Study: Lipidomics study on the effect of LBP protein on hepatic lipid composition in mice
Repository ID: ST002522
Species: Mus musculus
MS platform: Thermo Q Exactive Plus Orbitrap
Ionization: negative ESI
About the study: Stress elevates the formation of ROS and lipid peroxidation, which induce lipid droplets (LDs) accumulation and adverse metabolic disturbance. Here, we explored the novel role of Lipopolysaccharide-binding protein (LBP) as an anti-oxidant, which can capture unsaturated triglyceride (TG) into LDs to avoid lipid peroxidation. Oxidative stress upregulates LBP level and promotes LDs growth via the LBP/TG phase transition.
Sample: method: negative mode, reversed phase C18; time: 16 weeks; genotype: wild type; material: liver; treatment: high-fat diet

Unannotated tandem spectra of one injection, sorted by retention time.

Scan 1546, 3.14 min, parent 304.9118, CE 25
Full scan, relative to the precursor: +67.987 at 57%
data = [(304.9114,4),(174.9542,100),(146.9592,17)]

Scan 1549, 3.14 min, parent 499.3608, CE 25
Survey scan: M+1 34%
data = [(499.3653,65),(294.8841,18),(269.1453,12),(261.1329,66),(255.2310,97),(243.1216,54),(217.1846,15),(187.0945,43),(178.1231,12),(155.8198,12),(125.0953,100),(97.0639,10)]

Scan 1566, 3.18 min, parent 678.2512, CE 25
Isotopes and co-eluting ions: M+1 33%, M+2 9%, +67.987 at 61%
data = [(632.2386,14),(564.2593,100),(518.2455,4),(447.1858,3),(413.2191,18),(390.0619,3),(365.9851,6),(325.9936,28),(304.9321,8),(297.9979,15),(283.2616,3),(279.9886,5),(236.9462,6),(196.0344,4),(174.9538,6),(110.9298,3)]

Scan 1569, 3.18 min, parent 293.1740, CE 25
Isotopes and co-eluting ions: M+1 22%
data = [(293.1754,59),(236.1035,100),(221.1520,84),(220.1455,20),(157.0102,32),(156.9971,11),(89.0228,29)]

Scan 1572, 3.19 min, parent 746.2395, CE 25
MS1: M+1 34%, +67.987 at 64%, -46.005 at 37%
data = [(632.2454,43),(564.2571,100),(413.2188,34),(399.3363,11),(372.9210,23),(365.9860,12),(325.9935,27),(304.9346,28),(297.9980,15),(236.9462,18),(174.9548,22),(144.8824,10),(112.9839,13),(110.9274,11),(105.8752,11),(76.0269,11)]

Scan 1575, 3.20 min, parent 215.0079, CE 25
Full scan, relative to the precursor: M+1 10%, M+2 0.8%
data = [(215.1269,1),(215.0570,1),(215.0468,1),(215.0079,100),(214.9692,1),(214.9595,1)]

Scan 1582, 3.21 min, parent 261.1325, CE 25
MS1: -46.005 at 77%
data = [(261.1328,55),(214.9242,13),(187.0954,100),(146.9214,6),(126.9034,7),(125.0953,45),(90.9317,7),(83.0487,4)]

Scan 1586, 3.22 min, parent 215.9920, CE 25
data = [(215.9914,100),(144.0070,2)]

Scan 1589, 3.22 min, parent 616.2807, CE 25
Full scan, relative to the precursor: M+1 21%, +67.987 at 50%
data = [(548.2866,20),(480.3056,100),(480.2272,4),(342.0916,3),(283.2624,54),(196.0356,9),(112.9840,6)]

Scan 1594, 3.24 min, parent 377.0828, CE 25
data = [(377.0796,92),(354.2438,52),(265.1479,52),(240.9255,100),(221.0656,70),(174.9537,54),(168.0539,44),(161.0434,52),(110.9372,45),(94.1318,40)]

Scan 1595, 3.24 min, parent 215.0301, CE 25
data = [(215.1254,1),(215.0562,1),(215.0467,1),(215.0077,100),(214.9584,1)]

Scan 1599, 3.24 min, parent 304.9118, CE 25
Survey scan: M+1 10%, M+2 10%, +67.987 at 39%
data = [(304.9122,4),(174.9540,100),(158.9766,3),(146.9591,19)]

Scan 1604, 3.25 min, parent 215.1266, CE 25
data = [(215.1257,1),(215.0557,1),(215.0467,1),(215.0077,100),(214.9580,1)]

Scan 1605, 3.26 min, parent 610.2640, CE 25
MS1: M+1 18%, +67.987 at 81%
data = [(564.2570,100),(505.2691,9),(297.9977,39),(279.9860,10),(196.0351,12)]

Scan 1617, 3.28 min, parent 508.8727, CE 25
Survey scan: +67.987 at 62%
data = [(304.9115,51),(283.2620,100),(224.0670,11),(174.9541,19)]

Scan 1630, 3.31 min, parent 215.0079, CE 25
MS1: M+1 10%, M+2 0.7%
data = [(215.0565,1),(215.0469,1),(215.0078,100),(214.9590,1)]

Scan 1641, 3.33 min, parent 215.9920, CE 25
data = [(215.9917,100),(144.0071,2)]

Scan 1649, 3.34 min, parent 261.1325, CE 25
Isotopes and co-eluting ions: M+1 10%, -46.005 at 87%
data = [(261.1328,56),(214.9985,4),(214.9243,8),(213.7895,4),(195.1382,4),(187.0956,100),(167.0048,4),(146.9216,4),(132.9774,4),(125.0953,45),(110.9314,5),(83.0487,4),(83.0378,4),(78.9564,4)]

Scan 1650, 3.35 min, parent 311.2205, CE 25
data = [(311.2206,24),(293.2101,6),(282.8741,6),(174.9541,100),(146.9593,10)]

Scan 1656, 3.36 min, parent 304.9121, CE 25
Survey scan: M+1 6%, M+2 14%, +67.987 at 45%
data = [(304.9131,3),(174.9541,100),(158.9769,3),(146.9593,18)]

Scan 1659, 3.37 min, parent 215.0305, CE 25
data = [(215.1261,1),(215.0560,1),(215.0464,1),(215.0078,100),(214.9584,1)]

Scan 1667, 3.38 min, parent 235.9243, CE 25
data = [(229.3784,7),(190.9255,16),(168.0260,100),(156.8929,6),(151.0238,6),(146.9364,15),(124.0055,16),(123.9444,9),(119.0854,5),(104.9262,5),(103.9186,53),(87.9234,14)]

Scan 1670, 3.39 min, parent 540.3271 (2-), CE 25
data = [(799.8358,9),(480.3058,100),(278.4793,8),(255.2315,43),(231.8627,11),(218.3665,8),(217.4715,8),(152.6804,8),(149.9262,10),(131.7567,8),(106.8958,8),(98.2737,9),(91.9195,8),(87.6005,9),(85.9171,8)]

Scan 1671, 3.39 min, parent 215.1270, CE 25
data = [(215.1258,1),(215.0572,1),(215.0467,1),(215.0078,100),(214.9688,1),(214.9594,1)]

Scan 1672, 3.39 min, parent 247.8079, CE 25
data = [(247.8080,100),(202.0010,6),(180.0630,5),(168.0512,4),(161.0589,4),(144.9051,4),(110.9386,4),(91.0783,4)]

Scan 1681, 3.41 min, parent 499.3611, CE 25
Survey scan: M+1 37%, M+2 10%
data = [(499.3646,45),(421.2596,10),(294.8873,46),(261.1317,40),(255.2316,75),(250.8931,14),(243.1206,44),(187.0953,40),(174.9537,22),(168.0352,10),(125.0954,100)]

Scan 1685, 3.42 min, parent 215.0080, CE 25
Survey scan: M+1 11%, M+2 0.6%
data = [(215.1269,1),(215.0571,1),(215.0466,1),(215.0079,100),(214.9592,1)]

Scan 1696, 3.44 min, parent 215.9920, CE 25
data = [(215.9913,100),(144.0072,2)]

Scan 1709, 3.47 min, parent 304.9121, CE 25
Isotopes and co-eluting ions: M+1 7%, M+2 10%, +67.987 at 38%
data = [(304.9134,5),(174.9542,100),(158.9773,4),(146.9592,18)]

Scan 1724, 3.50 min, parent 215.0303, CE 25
data = [(215.1258,1),(215.0559,1),(215.0466,1),(215.0078,100),(214.9582,1)]

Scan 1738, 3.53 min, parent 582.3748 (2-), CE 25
data = [(969.6848,14),(780.4523,14),(737.0876,15),(522.3552,100),(511.5285,15),(297.2787,58),(223.2277,13),(160.2393,12),(115.2913,13),(90.4655,13),(80.3155,12)]

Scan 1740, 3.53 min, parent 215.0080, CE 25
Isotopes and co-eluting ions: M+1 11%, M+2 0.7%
data = [(215.0570,1),(215.0468,1),(215.0078,100)]

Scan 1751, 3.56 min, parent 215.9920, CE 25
data = [(215.9917,100),(144.0072,2)]

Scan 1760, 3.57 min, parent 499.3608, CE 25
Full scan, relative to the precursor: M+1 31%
data = [(499.3596,36),(304.9105,10),(294.8841,47),(278.9131,17),(269.0602,10),(269.0273,9),(261.1330,60),(255.2310,100),(243.1234,47),(226.9641,14),(187.0951,48),(169.0518,9),(158.9771,14),(144.8864,11),(126.0987,11),(125.0953,98),(97.0630,10)]

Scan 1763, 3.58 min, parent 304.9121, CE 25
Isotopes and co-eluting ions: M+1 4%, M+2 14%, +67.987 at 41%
data = [(304.9141,3),(174.9542,100),(158.9762,3),(146.9593,16)]

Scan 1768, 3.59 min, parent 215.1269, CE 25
data = [(215.1259,1),(215.0078,100),(214.9580,1)]

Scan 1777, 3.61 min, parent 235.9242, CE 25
data = [(226.1226,5),(222.2683,5),(191.9168,6),(190.9264,16),(168.0261,100),(151.0241,7),(146.9368,14),(124.0057,18),(123.9448,12),(106.9421,7),(103.9184,54),(89.7705,5),(87.9235,15),(81.1339,5)]

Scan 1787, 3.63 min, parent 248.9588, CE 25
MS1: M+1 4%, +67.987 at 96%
data = [(198.9204,3),(180.9102,65),(112.9838,100)]

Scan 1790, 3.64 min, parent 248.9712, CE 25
data = [(248.9712,100),(180.9103,42),(136.9075,3),(112.9838,69)]

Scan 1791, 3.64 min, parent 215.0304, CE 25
data = [(215.1260,1),(215.0571,1),(215.0467,1),(215.0078,100),(214.9688,1),(214.9595,1)]

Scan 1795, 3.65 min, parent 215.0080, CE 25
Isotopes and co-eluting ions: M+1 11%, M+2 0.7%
data = [(215.1255,1),(215.0563,1),(215.0466,1),(215.0078,100),(214.9685,1),(214.9589,1)]

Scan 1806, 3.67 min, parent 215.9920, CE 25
data = [(215.9916,100),(144.0072,3)]

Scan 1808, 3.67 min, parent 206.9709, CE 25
data = [(206.9709,47),(162.9810,100),(161.0434,5),(118.9913,15)]

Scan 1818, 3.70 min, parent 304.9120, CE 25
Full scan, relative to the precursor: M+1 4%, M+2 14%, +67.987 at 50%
data = [(304.9126,4),(174.9542,100),(158.9765,4),(146.9593,16)]

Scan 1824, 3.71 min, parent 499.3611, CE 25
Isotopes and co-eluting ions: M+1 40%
data = [(499.3626,58),(362.8701,12),(294.8856,44),(261.1318,48),(255.2310,95),(243.1218,35),(239.8557,10),(187.0952,47),(174.9534,17),(139.1551,11),(126.9037,12),(125.0955,100),(110.9331,12),(80.0567,11)]

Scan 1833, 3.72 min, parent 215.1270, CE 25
data = [(215.1259,1),(215.0568,1),(215.0470,1),(215.0078,100),(214.9692,1)]

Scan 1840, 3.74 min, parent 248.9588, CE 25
data = [(198.9209,4),(180.9102,62),(112.9838,100)]

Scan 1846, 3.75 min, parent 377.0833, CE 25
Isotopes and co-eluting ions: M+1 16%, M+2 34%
data = [(377.0805,100),(313.3577,40),(308.9107,58),(240.9261,100),(229.0863,76),(229.0636,59),(182.1057,44),(174.9529,57),(172.9371,45),(110.9255,49),(108.1020,46),(104.9513,47)]

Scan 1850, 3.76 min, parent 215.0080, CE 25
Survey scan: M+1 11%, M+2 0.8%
data = [(215.1257,1),(215.0571,1),(215.0076,100)]

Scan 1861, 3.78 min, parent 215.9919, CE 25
data = [(215.9918,100),(144.0071,2)]

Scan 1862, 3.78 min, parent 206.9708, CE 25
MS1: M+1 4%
data = [(206.9710,47),(162.9810,100),(161.0437,6),(118.9912,15)]
